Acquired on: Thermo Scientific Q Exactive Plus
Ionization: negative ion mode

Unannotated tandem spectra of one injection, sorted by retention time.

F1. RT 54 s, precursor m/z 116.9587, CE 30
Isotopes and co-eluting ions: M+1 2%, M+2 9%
69.7462	54
69.7496	100
71.0077	46
74.5226	50
94.6665	51
104.6634	49

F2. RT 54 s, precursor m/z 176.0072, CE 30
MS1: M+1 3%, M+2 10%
57.9758	100

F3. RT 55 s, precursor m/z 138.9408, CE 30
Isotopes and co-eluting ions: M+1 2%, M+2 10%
57.9758	100

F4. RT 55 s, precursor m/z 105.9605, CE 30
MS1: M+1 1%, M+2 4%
52.6951	22
68.7306	100
70.7213	23
95.8987	27
96.5048	23
97.4408	41
98.5128	26

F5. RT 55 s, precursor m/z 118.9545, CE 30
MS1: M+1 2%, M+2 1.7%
50.2933	73
51.5064	78
62.2618	91
66.2632	91
72.5492	81
75.4350	85
85.4518	82
85.5366	100
107.0408	76

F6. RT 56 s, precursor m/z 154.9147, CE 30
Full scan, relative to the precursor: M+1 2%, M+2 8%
57.9757	100
96.9601	5

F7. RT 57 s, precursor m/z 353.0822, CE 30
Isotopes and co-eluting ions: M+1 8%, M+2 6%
57.9757	100
96.9600	9
116.9285	19
116.9587	39
117.0194	5
138.9406	27
157.9003	3
176.0037	15
234.9602	3
237.0369	4
263.0020	6
265.0312	28
309.0219	17

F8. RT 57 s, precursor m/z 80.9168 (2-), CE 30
68.2851	1
80.9168	100
97.4374	1

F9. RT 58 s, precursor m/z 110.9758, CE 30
57.4180	26
65.1504	25
68.7192	100
79.9783	31
81.5870	28
97.4407	48
100.8563	27

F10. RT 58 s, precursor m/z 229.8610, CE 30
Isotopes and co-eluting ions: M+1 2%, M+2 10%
57.9757	90
165.9168	30
229.8610	100

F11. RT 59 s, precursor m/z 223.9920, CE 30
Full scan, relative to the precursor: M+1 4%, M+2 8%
105.9604	100

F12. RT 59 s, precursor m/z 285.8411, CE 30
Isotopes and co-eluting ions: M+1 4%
57.9757	18
163.9215	5
227.8658	100

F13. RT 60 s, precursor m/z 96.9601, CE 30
79.9574	4
96.9600	100

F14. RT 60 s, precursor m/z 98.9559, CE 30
81.9532	3
98.9559	100

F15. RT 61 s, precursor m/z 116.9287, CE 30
60.0741	26
68.7260	100
81.5417	26
97.4393	66
113.5368	26

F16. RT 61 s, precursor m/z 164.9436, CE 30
57.9758	8
70.0231	9
70.0265	4
75.0087	17
96.9601	100
105.9605	20
121.0293	7

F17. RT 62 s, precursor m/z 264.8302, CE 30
57.9757	20
206.8547	100
264.8301	3

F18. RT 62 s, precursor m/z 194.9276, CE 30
96.9601	100

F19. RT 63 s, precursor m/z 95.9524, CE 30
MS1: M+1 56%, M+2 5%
78.9590	7
79.9574	100
95.9523	40

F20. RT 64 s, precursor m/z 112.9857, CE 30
52.6535	82
54.6538	84
56.0665	91
61.9332	94
65.6843	92
80.5479	89
94.3711	100

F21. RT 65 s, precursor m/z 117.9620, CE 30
60.5577	91
63.9930	82
64.0952	100
113.7982	95

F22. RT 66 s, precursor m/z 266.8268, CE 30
57.9757	23
135.0312	12
206.8552	15
208.8515	100
209.8638	8
266.8267	7

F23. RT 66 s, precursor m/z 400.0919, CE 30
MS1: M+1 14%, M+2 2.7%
57.9758	100

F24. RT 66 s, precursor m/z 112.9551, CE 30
64.5953	86
70.6122	95
72.0598	100
98.9673	93
100.2237	100

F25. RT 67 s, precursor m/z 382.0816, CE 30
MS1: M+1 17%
56.0914	4
57.7310	4
57.9758	100
58.3987	4
70.6125	6
71.3649	4
141.2233	4
167.2947	5
270.1662	5

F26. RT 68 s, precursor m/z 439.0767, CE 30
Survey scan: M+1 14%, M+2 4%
96.9601	100

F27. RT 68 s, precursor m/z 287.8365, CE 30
57.9758	13
165.9169	6
229.8611	100
287.8364	3

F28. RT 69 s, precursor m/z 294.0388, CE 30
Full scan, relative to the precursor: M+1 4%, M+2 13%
57.9758	100
116.9587	70
176.0072	15

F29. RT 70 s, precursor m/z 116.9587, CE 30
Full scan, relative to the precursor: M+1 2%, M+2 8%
58.4909	86
59.7991	80
69.1216	91
69.1381	100

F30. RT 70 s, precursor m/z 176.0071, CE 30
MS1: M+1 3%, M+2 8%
57.9758	100

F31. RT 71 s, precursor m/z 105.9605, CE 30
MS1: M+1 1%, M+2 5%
70.6138	95
82.3430	100
87.6862	96

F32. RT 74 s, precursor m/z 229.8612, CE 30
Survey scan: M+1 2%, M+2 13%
57.9758	90
165.9169	30
229.8611	100

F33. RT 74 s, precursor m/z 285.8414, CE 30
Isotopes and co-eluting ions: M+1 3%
57.9757	14
163.9216	6
227.8659	100
285.8410	3

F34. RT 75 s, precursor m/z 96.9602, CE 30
78.9592	1
79.9575	4
96.9601	100

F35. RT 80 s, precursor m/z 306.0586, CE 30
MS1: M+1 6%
61.9884	100
111.0202	4

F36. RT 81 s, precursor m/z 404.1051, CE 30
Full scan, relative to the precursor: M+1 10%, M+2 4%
61.9884	100
68.2077	3
404.1081	3

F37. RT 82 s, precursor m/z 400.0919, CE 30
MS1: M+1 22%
57.9758	100
68.0422	5
180.0669	12
181.0701	9

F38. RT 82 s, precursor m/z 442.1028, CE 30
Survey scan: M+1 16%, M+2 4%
57.9758	100

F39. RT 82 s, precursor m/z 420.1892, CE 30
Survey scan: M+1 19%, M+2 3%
78.9192	6
96.9602	9
163.0408	6
180.0669	100
217.1193	3

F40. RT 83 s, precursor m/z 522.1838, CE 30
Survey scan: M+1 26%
68.0306	8
68.0346	5
72.0091	3
89.0247	4
119.0507	5
163.0405	12
180.0669	100
341.1101	15
522.1850	13

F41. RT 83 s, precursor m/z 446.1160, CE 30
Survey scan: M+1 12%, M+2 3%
61.9884	100
180.0668	8

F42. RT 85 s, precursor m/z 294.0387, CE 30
57.9758	100
96.0631	5
96.9017	5
116.9589	64
176.0077	9

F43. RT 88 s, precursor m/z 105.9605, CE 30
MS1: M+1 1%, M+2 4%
69.8033	79
69.8064	70
82.0449	56
86.3225	57
97.4388	100

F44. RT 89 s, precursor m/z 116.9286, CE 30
54.6678	100
59.4447	76
83.9794	76

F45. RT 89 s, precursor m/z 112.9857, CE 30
56.9021	63
70.6136	100
73.8524	61

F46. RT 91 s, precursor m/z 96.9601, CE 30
78.9591	3
79.9574	4
96.9601	100

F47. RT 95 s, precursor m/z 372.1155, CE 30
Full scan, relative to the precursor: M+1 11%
61.9885	100
67.9660	17
97.4381	9

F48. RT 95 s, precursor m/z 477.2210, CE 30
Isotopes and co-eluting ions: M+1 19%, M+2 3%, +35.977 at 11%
50.0084	24
116.0719	71
135.9598	32
231.0968	27
245.1152	100
333.0127	31
334.3846	26

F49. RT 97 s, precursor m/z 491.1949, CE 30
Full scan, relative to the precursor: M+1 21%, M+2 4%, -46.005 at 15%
57.9758	36
61.9198	12
87.9256	39
103.9205	100
105.9364	15
123.9464	25
217.0052	57
245.1154	18

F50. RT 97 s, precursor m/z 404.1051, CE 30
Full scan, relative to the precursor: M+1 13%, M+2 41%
61.9884	100
404.1065	4

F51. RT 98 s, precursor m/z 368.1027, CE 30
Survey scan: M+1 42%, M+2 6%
57.9757	100
61.9886	32
98.9570	8
114.9517	18
142.9462	10
147.0338	7
160.0868	7
228.0350	37
255.0361	10
256.0309	8
303.0578	7
322.1137	15
323.1095	47
327.9445	8
341.1206	12

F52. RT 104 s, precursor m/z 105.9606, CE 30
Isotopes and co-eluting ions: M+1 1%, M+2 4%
68.7895	98
68.7933	100
82.5396	49
87.2587	49
97.4409	90

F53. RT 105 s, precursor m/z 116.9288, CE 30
51.9300	100
76.8213	87
80.9311	94

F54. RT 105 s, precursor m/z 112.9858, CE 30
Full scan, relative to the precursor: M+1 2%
56.5459	33
66.1937	35
68.8953	100
97.4387	51

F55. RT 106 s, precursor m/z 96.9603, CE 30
78.9591	6
79.9575	4
96.9601	100

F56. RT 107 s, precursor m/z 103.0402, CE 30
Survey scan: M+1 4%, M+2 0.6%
56.5943	100

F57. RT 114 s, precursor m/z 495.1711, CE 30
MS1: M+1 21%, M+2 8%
61.9885	100

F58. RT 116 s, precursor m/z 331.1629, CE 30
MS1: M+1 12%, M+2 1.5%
74.0248	19
96.0093	6
104.0353	20
113.0357	16
139.0880	9
140.0718	7
140.0830	7
143.1190	8
145.0982	23
155.1189	13
158.1306	6
187.1091	9
202.1199	11
209.0932	8
226.1202	6
244.1305	6
267.0993	19
284.1264	13
297.1107	8
301.1517	23
314.1365	11
331.1651	100

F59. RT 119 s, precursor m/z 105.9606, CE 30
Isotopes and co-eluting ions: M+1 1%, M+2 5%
54.1272	89
75.0993	100

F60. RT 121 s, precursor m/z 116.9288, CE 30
56.3969	83
57.8769	100
60.5201	84
101.1830	98
110.2261	91

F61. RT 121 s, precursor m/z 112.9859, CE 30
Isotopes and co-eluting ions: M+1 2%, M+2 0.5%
54.5534	43
61.2056	45
69.0063	100
69.2007	44
71.2581	39
97.4391	79
97.9139	38
105.2620	39

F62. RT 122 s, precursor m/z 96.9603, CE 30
78.9592	9
79.9575	4
96.9601	100

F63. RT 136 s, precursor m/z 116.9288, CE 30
71.4792	100
72.2841	84
74.8025	88
